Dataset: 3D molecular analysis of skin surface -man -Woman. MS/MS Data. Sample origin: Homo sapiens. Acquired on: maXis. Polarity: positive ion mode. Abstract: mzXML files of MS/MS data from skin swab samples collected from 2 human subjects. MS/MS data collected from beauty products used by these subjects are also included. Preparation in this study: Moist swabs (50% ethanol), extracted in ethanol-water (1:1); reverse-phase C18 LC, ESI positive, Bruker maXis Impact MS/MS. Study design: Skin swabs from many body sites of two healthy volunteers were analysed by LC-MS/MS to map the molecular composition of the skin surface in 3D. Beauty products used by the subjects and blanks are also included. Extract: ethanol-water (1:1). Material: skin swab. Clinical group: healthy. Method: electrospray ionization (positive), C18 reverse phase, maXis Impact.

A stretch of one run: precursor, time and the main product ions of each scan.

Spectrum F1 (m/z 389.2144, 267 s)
128.118=41%|141.089=37%|165.055=38%|165.129=36%|179.149=30%|188.059=29%|202.011=31%|243.869=30%|266.144=27%|278.151=35%|288.909=33%|331.199=30%|335.228=38%|347.031=35%|354.220=34%|374.194=31%|387.178=29%|389.210=100%

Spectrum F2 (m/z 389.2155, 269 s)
107.090=14%|152.999=13%|157.988=15%|180.101=13%|208.112=13%|249.141=15%|279.164=14%|318.149=15%|342.371=14%|348.115=16%|365.102=13%|366.137=14%|373.221=18%|374.171=13%|387.137=19%|387.454=13%|387.661=20%|389.211=100%

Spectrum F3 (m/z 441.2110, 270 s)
135.076=23%|147.078=16%|168.117=16%|198.097=18%|203.155=16%|206.082=15%|228.179=17%|239.901=18%|241.040=18%|248.039=23%|259.138=17%|291.173=25%|295.245=23%|327.194=19%|329.152=16%|423.180=17%|423.278=17%|441.210=100%

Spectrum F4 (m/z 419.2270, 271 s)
78.878=38%|120.059=36%|125.094=71%|133.064=37%|167.069=44%|175.067=35%|193.081=44%|194.095=38%|231.124=100%|233.123=37%|245.130=42%|245.149=77%|255.072=41%|262.110=39%|287.125=40%|401.220=79%|402.220=48%|417.190=68%

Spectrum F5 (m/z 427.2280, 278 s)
145.096=9%|169.892=8%|177.056=8%|177.088=8%|183.221=8%|187.991=8%|200.119=8%|228.107=8%|275.133=9%|314.319=9%|367.803=9%|371.170=8%|378.336=8%|384.466=9%|398.048=9%|416.893=8%|425.256=10%|427.230=100%

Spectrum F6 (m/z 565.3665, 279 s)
115.062=28%|121.082=33%|177.096=33%|190.117=35%|209.050=30%|209.084=32%|281.170=32%|283.159=30%|304.159=42%|329.379=29%|476.176=33%|504.329=39%|529.331=48%|544.476=28%|548.267=30%|548.347=34%|563.355=100%|565.367=67%

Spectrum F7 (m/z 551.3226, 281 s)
121.062=21%|138.098=20%|166.092=18%|229.109=18%|249.116=23%|249.148=17%|268.151=19%|283.159=18%|513.296=22%|526.139=20%|546.028=17%|548.251=29%|548.349=25%|549.244=22%|549.301=69%|549.349=30%|549.356=20%|551.321=100%

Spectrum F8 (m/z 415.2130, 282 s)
75.957=67%|125.090=72%|156.112=66%|191.065=71%|249.094=85%|254.761=92%|264.093=89%|282.179=84%|303.111=72%|304.124=66%|307.075=69%|331.677=67%|339.685=71%|377.261=67%|381.226=75%|395.257=100%|413.159=67%|413.214=95%

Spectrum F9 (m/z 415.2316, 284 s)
151.058=33%|191.079=44%|197.112=30%|203.126=39%|225.108=33%|227.119=31%|265.151=46%|293.087=40%|307.158=39%|319.150=40%|347.179=30%|359.265=31%|364.110=41%|377.268=39%|397.222=51%|413.225=34%|413.261=48%|415.230=100%

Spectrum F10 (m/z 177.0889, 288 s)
115.986=30%|116.061=40%|137.090=37%|139.030=52%|142.095=33%|147.039=24%|149.838=16%|156.053=48%|158.003=39%|158.998=26%|177.085=100%

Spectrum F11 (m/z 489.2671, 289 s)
88.074=73%|123.077=66%|135.118=66%|210.228=69%|227.126=69%|245.140=68%|250.168=79%|262.123=65%|269.185=83%|273.105=66%|317.134=70%|371.208=63%|420.143=77%|453.233=93%|471.250=93%|472.158=84%|473.266=77%|487.262=100%

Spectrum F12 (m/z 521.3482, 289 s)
87.912=23%|144.079=20%|148.115=21%|164.197=21%|174.854=19%|195.145=23%|207.143=26%|223.091=19%|243.154=20%|293.142=22%|318.333=21%|366.152=20%|437.993=21%|455.684=20%|472.171=20%|475.277=20%|498.606=24%|519.312=100%

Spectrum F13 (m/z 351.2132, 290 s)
121.102=12%|125.099=17%|130.037=14%|145.982=17%|161.143=13%|184.071=17%|195.094=16%|237.097=19%|264.154=12%|287.162=14%|315.202=13%|330.131=14%|331.180=18%|333.168=20%|349.168=12%|349.197=52%|349.231=20%|351.212=100%

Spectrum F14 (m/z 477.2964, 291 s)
99.047=44%|123.837=39%|138.060=46%|144.088=46%|163.104=38%|227.122=41%|233.142=41%|239.128=46%|319.188=40%|321.994=38%|324.205=46%|326.161=41%|335.147=43%|433.373=40%|463.235=38%|468.915=49%|475.224=75%|475.260=100%

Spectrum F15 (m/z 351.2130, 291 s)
119.082=12%|143.902=10%|170.084=12%|174.917=12%|195.111=15%|205.083=11%|205.143=12%|213.164=11%|232.107=12%|255.088=17%|259.135=15%|261.985=12%|284.738=12%|291.998=12%|304.989=15%|338.156=13%|349.199=22%|351.209=100%

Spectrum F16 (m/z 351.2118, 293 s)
116.059=11%|116.132=7%|144.024=17%|181.126=14%|205.083=13%|219.054=10%|223.141=9%|230.920=11%|263.172=14%|293.166=11%|303.711=15%|304.190=16%|309.209=13%|333.197=14%|342.172=12%|348.341=8%|349.198=40%|351.216=100%

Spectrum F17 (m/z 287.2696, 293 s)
104.997=24%|144.114=21%|149.122=22%|176.104=25%|210.976=19%|213.159=18%|213.193=22%|218.195=24%|226.213=100%|227.219=46%|228.125=16%|240.135=25%|257.044=19%|269.185=21%|270.238=24%|271.273=29%|273.029=23%|287.267=74%

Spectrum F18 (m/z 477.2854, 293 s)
133.073=81%|157.108=94%|177.051=80%|195.075=66%|205.083=75%|209.162=77%|236.106=72%|249.153=67%|250.169=66%|251.162=72%|294.948=66%|319.149=64%|381.179=73%|440.258=67%|440.316=69%|441.236=70%|457.236=66%|457.291=100%

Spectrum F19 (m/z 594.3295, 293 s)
163.038=30%|184.073=29%|229.148=31%|318.763=30%|335.217=48%|343.684=28%|345.139=29%|352.163=36%|365.138=43%|429.001=30%|462.267=33%|534.366=30%|585.495=35%|586.309=35%|591.318=100%|592.303=40%|592.353=43%|594.337=79%

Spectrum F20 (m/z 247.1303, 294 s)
78.053=9%|135.052=29%|154.973=17%|155.873=21%|203.785=15%|207.877=22%|207.908=18%|229.079=16%|229.139=19%|231.129=17%|245.111=18%|247.128=100%

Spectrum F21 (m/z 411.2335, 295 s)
127.112=20%|160.074=25%|181.045=21%|195.092=21%|223.058=22%|243.183=21%|265.988=21%|295.190=22%|307.169=22%|345.235=25%|346.131=21%|361.123=24%|373.236=22%|374.278=22%|393.155=24%|393.269=21%|409.263=75%|411.236=100%

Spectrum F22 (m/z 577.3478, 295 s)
82.913=34%|145.012=38%|163.112=35%|172.964=42%|227.110=34%|325.924=46%|336.194=37%|341.150=33%|388.845=33%|459.102=34%|476.484=34%|521.338=49%|534.354=34%|558.107=35%|561.260=34%|574.319=34%|575.291=68%|575.322=100%

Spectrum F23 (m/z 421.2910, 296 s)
91.974=16%|105.073=17%|201.160=15%|250.154=20%|323.070=16%|339.142=20%|351.178=17%|375.211=15%|376.207=18%|377.223=20%|383.141=18%|401.247=15%|401.670=18%|418.260=19%|419.152=17%|419.244=55%|419.271=34%|421.289=100%

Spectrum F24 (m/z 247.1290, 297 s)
107.086=19%|135.052=31%|146.926=18%|161.095=11%|187.010=15%|191.101=9%|245.102=24%|245.139=10%|247.131=100%

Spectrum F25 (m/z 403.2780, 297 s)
130.076=14%|197.079=17%|217.136=15%|226.175=16%|226.220=100%|227.224=15%|247.128=21%|270.247=21%|271.280=14%|281.183=15%|292.169=13%|292.826=15%|325.167=14%|332.112=16%|338.124=14%|363.173=15%|383.254=15%|401.682=18%

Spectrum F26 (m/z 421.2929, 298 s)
121.065=24%|143.108=23%|223.123=31%|239.128=23%|239.183=19%|249.116=21%|270.700=21%|278.105=27%|339.193=22%|359.212=21%|372.076=21%|376.168=22%|385.267=29%|406.242=21%|407.226=20%|419.246=44%|419.279=79%|421.297=100%

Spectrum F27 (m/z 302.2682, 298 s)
137.064=22%|141.075=22%|182.062=18%|183.173=22%|183.909=21%|207.112=23%|226.214=15%|227.140=20%|235.232=20%|236.231=17%|237.239=17%|254.244=14%|266.251=100%|267.250=24%|268.226=23%|269.130=10%|273.105=24%|287.165=17%

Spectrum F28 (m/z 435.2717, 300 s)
105.069=10%|203.107=14%|209.084=13%|221.248=11%|227.143=10%|245.134=10%|247.964=12%|292.836=11%|366.895=11%|373.186=10%|375.196=10%|417.259=10%|419.246=14%|423.175=12%|426.202=10%|432.964=15%|433.258=27%|435.268=100%

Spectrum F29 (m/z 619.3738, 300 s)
123.008=28%|200.957=31%|235.122=38%|331.188=32%|337.162=33%|407.298=32%|411.207=35%|439.177=31%|452.245=30%|458.186=28%|462.015=36%|495.668=34%|516.107=30%|581.346=32%|616.858=40%|617.316=30%|617.351=100%|619.378=61%

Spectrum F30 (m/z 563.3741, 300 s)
145.050=26%|220.075=26%|257.152=28%|263.120=27%|265.113=24%|265.138=48%|335.190=24%|342.209=31%|375.246=31%|379.214=23%|412.221=25%|496.240=24%|525.172=30%|543.327=28%|549.699=27%|560.272=26%|560.321=34%|561.338=100%

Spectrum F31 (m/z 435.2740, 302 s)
107.088=14%|149.059=15%|161.123=14%|187.108=12%|226.052=14%|230.869=16%|234.125=13%|256.052=18%|366.270=12%|387.230=12%|397.167=13%|399.232=12%|400.789=13%|408.154=14%|424.208=14%|433.247=29%|433.259=14%|435.269=100%

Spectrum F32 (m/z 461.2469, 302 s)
107.086=74%|221.151=66%|235.138=77%|237.155=61%|248.071=57%|345.187=57%|350.220=61%|351.080=62%|357.189=74%|363.173=72%|363.248=62%|376.747=70%|385.798=61%|395.202=61%|410.332=65%|426.174=73%|447.236=80%|459.270=100%

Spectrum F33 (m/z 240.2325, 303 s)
111.949=13%|119.047=14%|121.065=14%|150.130=16%|153.087=14%|160.084=12%|163.077=28%|167.107=13%|172.042=12%|172.820=15%|208.980=14%|209.164=12%|221.154=11%|223.180=11%|233.133=14%|233.240=11%|234.268=16%|240.232=100%

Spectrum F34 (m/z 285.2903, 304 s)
109.101=41%|141.086=37%|157.153=43%|179.960=44%|180.072=41%|215.203=71%|219.087=39%|222.122=45%|237.107=40%|239.081=34%|240.236=38%|241.234=44%|243.242=43%|262.091=35%|265.209=34%|283.102=36%|283.145=36%|285.294=100%

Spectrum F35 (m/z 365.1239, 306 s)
96.937=74%|133.060=90%|147.121=67%|149.896=90%|151.114=100%|166.130=69%|177.122=79%|249.103=66%|249.185=66%|277.162=76%|279.194=71%|293.704=66%|294.148=79%|307.221=79%|317.220=79%|337.169=78%|345.268=71%|363.256=69%

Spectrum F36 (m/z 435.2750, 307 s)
123.083=37%|142.067=32%|200.004=31%|257.085=37%|267.142=31%|279.081=39%|287.212=31%|291.169=35%|307.929=32%|337.158=33%|364.121=46%|368.724=36%|380.725=37%|399.225=40%|401.247=39%|429.232=47%|433.248=100%|433.295=54%

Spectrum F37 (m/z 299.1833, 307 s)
121.102=72%|198.178=68%|198.198=82%|203.070=98%|215.177=58%|224.114=72%|227.065=58%|228.895=65%|230.035=80%|233.224=67%|240.231=57%|241.227=80%|245.136=80%|257.243=100%|261.183=60%|267.155=67%|279.164=87%|281.093=83%

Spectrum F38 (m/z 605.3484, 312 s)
81.901=43%|125.100=39%|139.133=40%|171.145=44%|201.095=39%|292.199=48%|293.207=43%|328.192=48%|413.264=40%|413.463=56%|510.704=41%|544.308=45%|560.220=48%|597.363=42%|601.534=46%|603.328=82%|603.370=60%|605.355=100%

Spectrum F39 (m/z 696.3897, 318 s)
163.072=30%|164.074=30%|209.046=29%|335.155=26%|407.217=39%|423.040=29%|476.732=28%|567.247=27%|575.329=29%|638.361=32%|639.347=27%|675.376=27%|677.234=29%|689.784=28%|693.288=36%|693.918=26%|694.390=30%|696.381=100%

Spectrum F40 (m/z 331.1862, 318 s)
135.081=38%|136.022=26%|214.244=26%|251.127=23%|277.229=34%|287.141=41%|290.188=21%|291.193=41%|295.211=29%|311.217=44%|312.251=41%|313.240=21%|315.149=34%|316.291=34%|329.144=27%|329.205=23%|329.243=33%|331.185=100%

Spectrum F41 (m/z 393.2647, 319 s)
101.078=61%|125.063=60%|150.111=95%|171.059=72%|215.180=82%|265.164=61%|267.197=67%|276.116=100%|283.146=84%|319.193=70%|319.222=82%|319.271=100%|319.311=65%|370.208=60%|373.128=98%|373.197=95%|391.208=61%|391.251=65%

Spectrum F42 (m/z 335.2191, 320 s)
173.132=10%|189.133=14%|224.100=15%|244.106=12%|280.253=12%|283.166=11%|291.230=12%|297.112=11%|299.270=13%|306.102=11%|316.280=42%|316.312=13%|317.216=18%|318.287=13%|319.734=12%|333.186=15%|333.206=19%|335.221=100%

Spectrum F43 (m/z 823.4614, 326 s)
241.166=17%|245.133=18%|281.991=18%|291.203=16%|327.158=20%|336.216=17%|405.127=16%|471.306=19%|493.207=17%|517.288=16%|527.349=17%|533.207=17%|569.301=17%|668.133=17%|774.976=17%|819.514=20%|821.433=19%|823.462=100%

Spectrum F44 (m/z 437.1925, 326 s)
111.041=22%|123.077=22%|133.083=26%|167.068=24%|193.120=23%|209.118=24%|221.159=22%|235.110=29%|239.169=24%|259.138=23%|335.182=24%|351.215=23%|401.223=28%|411.232=23%|414.390=25%|421.302=31%|435.273=100%|437.193=51%

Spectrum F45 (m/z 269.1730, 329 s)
91.031=27%|93.065=20%|122.081=21%|123.079=7%|124.048=17%|189.128=9%|199.073=15%|201.196=18%|207.103=14%|209.118=18%|219.204=16%|231.105=13%|252.207=14%|267.157=62%|269.171=100%

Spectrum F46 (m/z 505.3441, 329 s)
107.046=33%|141.086=38%|153.024=33%|199.096=31%|215.148=33%|255.168=28%|261.105=28%|305.215=28%|315.224=28%|333.219=33%|380.383=29%|412.290=28%|445.233=28%|453.312=29%|487.328=28%|503.232=73%|503.304=100%|505.346=45%

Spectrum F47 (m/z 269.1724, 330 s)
78.101=12%|111.114=9%|123.114=8%|141.089=8%|141.134=8%|147.117=9%|154.102=8%|158.963=8%|190.046=7%|211.170=9%|214.017=9%|217.179=8%|217.258=7%|249.144=9%|251.196=8%|256.135=8%|267.155=30%|269.172=100%

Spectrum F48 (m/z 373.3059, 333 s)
125.094=23%|155.027=34%|185.082=22%|187.138=25%|195.086=40%|209.113=24%|218.951=22%|226.918=25%|240.240=26%|254.246=100%|255.251=22%|257.194=23%|261.097=22%|294.121=29%|303.146=23%|371.194=26%|371.232=23%|373.309=64%

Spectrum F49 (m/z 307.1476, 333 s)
109.101=64%|123.041=90%|133.064=76%|136.117=73%|139.980=66%|195.106=63%|203.064=63%|235.092=63%|238.205=80%|265.859=58%|268.148=61%|272.146=73%|277.196=80%|285.048=100%|289.179=69%|291.186=66%|305.132=100%|305.167=81%

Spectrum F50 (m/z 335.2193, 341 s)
133.080=13%|142.188=12%|150.071=21%|166.970=12%|217.005=15%|222.170=11%|222.888=10%|223.135=16%|260.171=14%|265.148=21%|266.920=19%|278.180=8%|296.926=19%|297.187=10%|319.218=17%|332.344=20%|333.213=16%|335.220=100%

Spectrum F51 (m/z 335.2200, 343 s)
151.114=33%|193.087=24%|255.091=21%|283.088=17%|290.303=22%|293.070=8%|315.163=34%|319.186=16%|320.150=19%|332.173=9%|332.732=28%|333.185=59%|333.212=39%|333.331=11%|335.218=100%

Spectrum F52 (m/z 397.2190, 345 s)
161.128=36%|193.082=35%|225.126=50%|229.055=33%|235.003=35%|256.161=27%|291.030=28%|293.197=27%|297.939=49%|333.147=29%|350.164=30%|358.281=35%|365.330=32%|368.159=29%|370.159=31%|377.246=33%|390.689=29%|397.221=100%

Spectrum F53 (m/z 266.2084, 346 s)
112.107=22%|131.088=18%|155.104=15%|170.069=24%|205.006=27%|205.163=15%|221.859=15%|228.787=10%|230.975=12%|238.181=21%|248.118=20%|249.154=17%|263.198=6%|263.754=11%|266.210=100%

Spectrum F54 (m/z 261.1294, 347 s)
146.984=45%|149.952=9%|176.969=48%|179.104=36%|207.023=57%|257.986=39%|259.026=55%|259.115=76%|259.168=100%|259.206=81%

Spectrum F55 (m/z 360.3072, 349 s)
121.065=29%|125.097=39%|132.111=35%|181.126=25%|186.129=29%|190.142=25%|196.111=25%|202.149=25%|205.865=25%|227.104=21%|255.234=88%|256.741=29%|315.114=40%|319.197=30%|320.108=28%|321.124=21%|344.253=23%|360.309=100%

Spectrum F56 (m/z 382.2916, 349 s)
123.117=93%|126.024=84%|189.161=56%|193.118=82%|197.076=80%|261.212=73%|285.169=58%|291.193=80%|311.130=60%|321.102=100%|324.159=73%|331.702=76%|343.127=65%|361.222=65%|363.196=78%|364.156=82%|375.119=56%|379.670=80%

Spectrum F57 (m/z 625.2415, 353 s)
132.823=18%|267.165=16%|283.249=19%|309.167=17%|311.126=36%|337.104=100%|338.107=40%|347.157=17%|359.169=17%|376.164=17%|385.212=17%|391.243=17%|399.304=18%|401.275=18%|413.212=17%|441.255=22%|514.363=16%|530.586=23%

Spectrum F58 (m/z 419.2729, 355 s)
75.881=39%|197.138=33%|205.165=58%|234.927=32%|247.137=35%|251.124=33%|252.930=30%|319.179=43%|328.127=27%|355.127=26%|363.210=28%|385.126=26%|386.306=32%|401.264=64%|402.304=26%|417.184=35%|417.245=38%|419.273=100%

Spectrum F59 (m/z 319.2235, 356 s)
103.054=9%|134.040=9%|203.109=12%|209.156=11%|231.135=13%|249.980=10%|261.174=10%|274.050=8%|279.138=13%|299.257=8%|301.224=9%|302.219=14%|303.188=12%|316.323=11%|317.120=17%|317.193=9%|317.327=20%|319.224=100%

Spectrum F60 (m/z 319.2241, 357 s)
135.046=8%|149.054=11%|182.011=12%|189.136=13%|220.131=10%|243.270=9%|245.230=7%|263.117=8%|263.236=8%|269.264=10%|277.779=7%|280.233=8%|300.177=6%|301.157=6%|301.226=8%|317.194=12%|317.329=16%|319.224=100%

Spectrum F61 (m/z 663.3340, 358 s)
107.886=43%|125.097=53%|152.110=43%|233.064=46%|266.196=47%|301.893=48%|327.374=45%|331.177=51%|344.142=49%|355.109=46%|365.157=48%|445.284=60%|580.387=43%|619.247=44%|634.851=52%|647.465=48%|661.324=49%|663.337=100%

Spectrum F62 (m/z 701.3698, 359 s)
135.120=33%|153.135=47%|161.098=35%|198.142=32%|211.115=33%|263.172=39%|311.113=34%|337.116=40%|338.102=32%|343.127=47%|404.263=37%|423.753=34%|540.324=41%|580.315=36%|627.465=36%|632.856=37%|692.359=37%|701.366=100%

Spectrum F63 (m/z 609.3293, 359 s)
159.118=26%|163.112=28%|175.115=36%|211.092=27%|227.194=29%|269.065=31%|301.855=33%|329.047=26%|338.127=26%|363.176=28%|451.120=29%|528.196=28%|564.312=31%|591.366=34%|603.357=34%|607.311=41%|607.348=46%|609.324=100%

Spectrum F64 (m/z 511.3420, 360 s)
107.090=19%|146.107=16%|193.087=17%|211.135=15%|227.137=18%|236.886=20%|274.179=18%|284.296=17%|311.218=17%|318.664=18%|395.282=16%|414.249=17%|453.296=16%|457.368=17%|473.360=18%|509.256=17%|509.285=26%|511.337=100%

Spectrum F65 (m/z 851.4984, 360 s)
163.123=23%|209.136=21%|228.125=23%|281.123=17%|343.129=21%|351.218=19%|352.152=17%|353.154=15%|437.007=17%|555.266=18%|559.594=19%|621.875=21%|651.386=16%|684.256=17%|719.412=23%|849.445=17%|849.512=16%|851.491=100%

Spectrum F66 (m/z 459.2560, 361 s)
199.172=30%|200.173=25%|209.150=29%|217.117=26%|259.164=25%|304.159=28%|331.257=26%|337.101=41%|345.195=24%|401.371=30%|423.381=33%|430.375=31%|441.278=24%|448.752=31%|451.217=32%|457.163=31%|457.245=25%|459.258=100%

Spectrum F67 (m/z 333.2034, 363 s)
111.037=30%|149.060=31%|182.102=31%|193.834=11%|225.843=30%|230.125=25%|267.096=25%|268.158=26%|293.202=28%|301.990=23%|313.286=17%|315.186=10%|316.826=11%|317.244=33%|317.957=13%|330.985=18%|331.188=14%|333.201=100%

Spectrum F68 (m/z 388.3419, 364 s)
195.103=8%|221.192=8%|269.248=37%|271.142=8%|277.186=8%|289.111=9%|305.159=8%|323.224=10%|340.195=8%|341.117=8%|346.171=8%|352.675=9%|359.699=8%|363.430=10%|366.192=9%|374.683=9%|386.318=23%|388.341=100%

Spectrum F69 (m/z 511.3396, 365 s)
165.042=47%|193.893=43%|227.209=37%|233.197=39%|249.147=38%|254.189=35%|283.202=38%|307.238=37%|336.216=42%|425.081=37%|440.346=46%|440.755=37%|457.355=36%|461.262=36%|467.262=35%|488.330=43%|509.273=38%|511.344=100%

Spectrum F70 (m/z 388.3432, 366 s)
97.100=34%|149.025=35%|262.094=46%|269.247=100%|269.287=47%|270.251=36%|272.077=39%|278.177=35%|297.294=31%|300.177=40%|322.234=35%|340.687=47%|342.146=41%|345.150=33%|351.196=47%|354.700=36%|379.193=46%|386.326=61%

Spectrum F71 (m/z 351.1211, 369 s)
106.001=12%|113.053=9%|114.983=10%|117.069=13%|119.136=10%|147.965=10%|215.017=11%|217.158=11%|223.112=9%|268.866=12%|278.094=10%|309.164=9%|313.189=10%|318.667=14%|325.166=11%|331.068=9%|336.249=10%|351.119=100%

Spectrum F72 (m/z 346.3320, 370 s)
75.905=21%|100.070=20%|129.070=18%|149.010=18%|149.052=16%|165.170=16%|201.171=19%|230.110=22%|231.132=18%|282.299=16%|291.257=22%|295.064=15%|306.116=18%|310.305=20%|312.747=15%|328.314=38%|344.211=18%|346.329=100%

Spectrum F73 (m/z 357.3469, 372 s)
97.049=19%|153.034=14%|168.044=20%|181.160=15%|182.809=17%|213.048=18%|215.174=15%|241.079=15%|248.020=17%|290.900=20%|296.294=82%|297.288=27%|297.310=19%|331.216=15%|333.335=17%|355.299=16%|355.382=20%|357.347=100%

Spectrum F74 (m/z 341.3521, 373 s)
109.105=28%|141.089=40%|141.122=32%|163.076=28%|174.015=39%|214.025=27%|217.851=25%|227.182=31%|296.289=27%|307.269=36%|322.297=43%|323.091=26%|323.238=29%|324.255=27%|339.127=34%|339.215=29%|339.292=31%|341.348=100%
